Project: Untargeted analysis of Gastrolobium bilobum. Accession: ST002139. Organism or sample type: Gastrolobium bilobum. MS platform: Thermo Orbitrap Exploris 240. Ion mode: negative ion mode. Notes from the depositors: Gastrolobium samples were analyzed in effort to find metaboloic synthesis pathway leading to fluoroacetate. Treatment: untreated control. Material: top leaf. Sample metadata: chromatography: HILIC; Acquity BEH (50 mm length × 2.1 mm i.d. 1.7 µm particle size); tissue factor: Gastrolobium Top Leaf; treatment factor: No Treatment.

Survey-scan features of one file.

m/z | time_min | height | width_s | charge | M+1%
245.0433 | 1.90 | 1.4e5 | 1 | - | -
267.0722 | 1.90 | 1.2e5 | 2 | - | -
125.0244 | 1.90 | 1.1e5 | 1 | - | -
203.0562 | 1.90 | 9.0e4 | 1 | - | -
111.0088 | 1.90 | 7.7e4 | 1 | - | -
210.8841 | 1.90 | 7.7e4 | 2 | - | -
201.0382 | 1.90 | 7.2e4 | 2 | - | -
231.9392 | 1.90 | 6.1e4 | 1 | - | -
147.0299 | 1.90 | 5.7e4 | 1 | - | -
212.8817 | 1.90 | 5.5e4 | 5 | - | -
229.0484 | 1.90 | 7.0e5 | 1 | - | -
131.0350 | 1.90 | 5.1e5 | 2 | - | -
191.0561 | 1.90 | 5.0e5 | 2 | - | -
80.9748 | 1.90 | 4.2e5 | 11 | - | -
491.1407 | 1.90 | 2.7e5 | 1 | 1 | 25
231.0456 | 1.90 | 2.5e5 | 1 | - | -
99.0088 | 1.90 | 2.2e5 | 1 | - | -
128.9596 | 1.90 | 2.1e5 | 2 | - | -
307.0412 | 1.90 | 1.9e5 | 1 | - | -
168.9894 | 1.90 | 1.9e5 | 8 | - | -
194.9886 | 1.90 | 1.2e5 | 2 | - | -
144.9919 | 1.90 | 1.2e5 | 2 | - | -
367.0648 | 1.90 | 9.9e4 | 1 | - | -
175.0613 | 1.90 | 9.7e4 | 1 | - | -
227.0547 | 1.90 | 9.1e4 | 4 | - | -
272.0622 | 1.90 | 7.2e4 | 1 | - | -
187.8888 | 1.90 | 6.9e4 | 2 | - | -
188.8876 | 1.90 | 6.7e4 | 2 | - | -
241.0465 | 1.90 | 6.7e4 | 1 | - | -
131.0714 | 1.90 | 5.8e5 | 1 | - | -
239.0538 | 1.90 | 4.9e5 | 1 | - | -
160.0615 | 1.90 | 4.9e5 | 1 | - | -
68.9957 | 1.90 | 3.8e5 | 3 | - | -
87.0087 | 1.90 | 3.8e5 | 2 | - | -
318.9798 | 1.90 | 3.1e5 | 8 | - | -
375.0286 | 1.90 | 2.6e5 | 1 | - | -
299.9192 | 1.90 | 2.0e5 | 2 | - | -
281.0618 | 1.90 | 1.5e5 | 1 | - | -
340.1249 | 1.90 | 1.3e5 | 1 | - | -
245.0778 | 1.90 | 1.1e5 | 1 | - | -
443.0163 | 1.90 | 1.1e5 | 1 | - | -
129.9363 | 1.90 | 1.0e5 | 1 | - | -
190.8884 | 1.90 | 9.4e4 | 2 | - | -
258.0564 | 1.90 | 9.4e4 | 1 | - | -
117.0193 | 1.90 | 7.7e4 | 3 | - | -
184.8896 | 1.90 | 6.2e4 | 2 | - | -
209.0666 | 1.91 | 4.8e5 | 1 | - | -
220.0826 | 1.91 | 2.4e5 | 1 | - | -
85.0295 | 1.91 | 1.1e5 | 2 | - | -
201.1245 | 1.91 | 1.1e5 | 1 | - | -
137.0245 | 1.91 | 8.5e4 | 2 | - | -
247.0431 | 1.91 | 5.9e4 | 3 | - | -
511.0034 | 1.91 | 9.4e4 | 1 | - | -
102.9021 | 1.91 | 5.5e4 | 1 | - | -
537.1466 | 1.91 | 1.5e5 | 1 | - | -
230.9698 | 1.91 | 1.4e5 | 1 | - | -
468.8968 | 1.91 | 1.2e5 | 5 | - | -
190.8425 | 1.91 | 1.1e5 | 9 | - | -
363.9729 | 1.91 | 9.7e4 | 2 | - | -
323.0594 | 1.91 | 9.3e4 | 1 | - | -
84.9907 | 1.91 | 7.8e4 | 5 | - | -
395.8937 | 1.91 | 7.6e4 | 4 | - | -
195.0510 | 1.91 | 7.1e4 | 1 | - | -
374.9067 | 1.91 | 6.8e4 | 2 | - | -
598.8534 | 1.91 | 6.8e4 | 1 | - | -
536.8839 | 1.91 | 1.1e5 | 2 | - | -
604.8713 | 1.92 | 6.9e4 | 2 | - | -
50.3251 | 1.92 | 5.6e4 | 3 | - | -
656.8852 | 1.92 | 3.7e5 | 1 | 1 | 14
758.8658 | 1.92 | 1.1e5 | 1 | - | -
622.8910 | 1.92 | 1.0e5 | 1 | 2 | 40
860.8476 | 1.92 | 7.8e4 | 0 | - | -
826.8553 | 1.92 | 7.1e4 | 1 | - | -
588.8975 | 1.92 | 5.3e5 | 1 | 1 | 13
724.8726 | 1.92 | 2.1e5 | 1 | - | -
690.8784 | 1.92 | 1.9e5 | 1 | - | -
792.8599 | 1.92 | 9.1e4 | 1 | - | -
698.8661 | 1.92 | 6.5e4 | 1 | - | -
227.0593 | 1.92 | 6.7e4 | 1 | - | -
245.0931 | 1.93 | 7.4e4 | 1 | - | -
385.9388 | 1.93 | 1.2e5 | 3 | - | -
220.0826 | 1.93 | 2.6e5 | 1 | - | -
293.1240 | 1.93 | 8.5e4 | 1 | - | -
241.0330 | 1.94 | 2.4e5 | 2 | - | -
512.9827 | 1.94 | 1.0e5 | 2 | - | -
329.0879 | 1.94 | 8.2e4 | 1 | - | -
302.9712 | 1.94 | 5.7e4 | 2 | - | -
80.9748 | 1.94 | 2.7e5 | 3 | - | -
215.0328 | 1.94 | 2.6e5 | 2 | - | -
507.1356 | 1.94 | 2.0e5 | 1 | 1 | 23
309.0204 | 1.94 | 1.7e5 | 2 | - | -
377.0078 | 1.94 | 1.1e5 | 2 | - | -
234.9837 | 1.94 | 7.4e4 | 2 | - | -
59.0138 | 1.94 | 4.1e5 | 1 | - | -
157.0255 | 1.94 | 1.4e5 | 1 | - | -
305.0182 | 1.94 | 1.3e5 | 2 | - | -
444.9953 | 1.94 | 1.0e5 | 2 | - | -
219.0509 | 1.94 | 8.1e4 | 2 | - | -
325.1140 | 1.94 | 8.0e4 | 2 | - | -
146.0347 | 1.94 | 7.0e4 | 1 | - | -
